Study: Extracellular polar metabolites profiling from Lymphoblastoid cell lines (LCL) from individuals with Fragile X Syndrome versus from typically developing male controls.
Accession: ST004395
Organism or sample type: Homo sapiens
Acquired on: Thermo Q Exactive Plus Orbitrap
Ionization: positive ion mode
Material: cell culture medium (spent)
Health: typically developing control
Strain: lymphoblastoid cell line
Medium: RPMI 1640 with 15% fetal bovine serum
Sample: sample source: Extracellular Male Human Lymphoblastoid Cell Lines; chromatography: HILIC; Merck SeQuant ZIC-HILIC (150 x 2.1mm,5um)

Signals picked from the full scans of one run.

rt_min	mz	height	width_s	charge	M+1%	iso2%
0.13	100.087	2.1e4	10	-	-	-
0.15	134.096	3.6e4	7	-	-	-
0.15	208.181	3.1e4	13	-	-	-
0.15	156.081	2.7e4	23	-	-	-
0.17	185.111	3.4e4	31	-	-	-
0.17	152.143	3.2e4	23	-	-	-
0.17	217.104	2.8e4	35	-	-	-
0.17	163.123	2.4e4	9	-	-	-
0.17	156.113	2.1e4	10	-	-	-
0.20	145.985	3.4e4	12	-	-	-
0.20	312.362	2.9e4	20	-	-	-
0.20	157.984	2.7e4	17	-	-	-
0.20	154.159	2.6e4	10	-	-	-
0.20	160.097	2.5e4	7	-	-	-
0.20	551.550	2.5e4	16	-	-	-
0.20	156.175	2.3e4	19	-	-	-
0.20	178.159	2.1e4	10	-	-	-
0.20	343.295	2.0e4	7	-	-	-
0.22	146.081	3.2e4	22	-	-	-
0.22	180.149	2.4e4	15	-	-	-
0.22	149.096	2.1e4	10	-	-	-
0.25	206.139	2.7e4	16	-	-	-
0.30	88.079	3.4e4	9	-	-	-
0.30	186.196	2.8e4	9	-	-	-
0.30	228.123	2.6e4	38	-	-	-
0.30	221.074	2.6e4	13	-	-	-
0.30	147.080	2.4e4	12	-	-	-
0.30	162.907	2.3e4	17	-	-	-
0.32	686.200	2.5e4	32	-	-	-
0.32	230.175	2.2e4	16	-	-	-
0.34	196.169	2.9e4	20	-	-	-
0.37	100.112	4.6e5	10	-	-	-
0.37	110.071	4.6e5	6	-	-	-
0.37	75.100	3.9e5	35	-	-	-
0.37	319.895	2.6e4	19	-	-	-
0.39	164.143	3.6e4	86	-	-	-
0.39	142.159	2.9e4	35	-	-	-
0.39	216.124	2.7e4	25	-	-	-
0.39	236.164	2.6e4	23	-	-	-
0.39	148.112	2.6e4	15	-	-	-
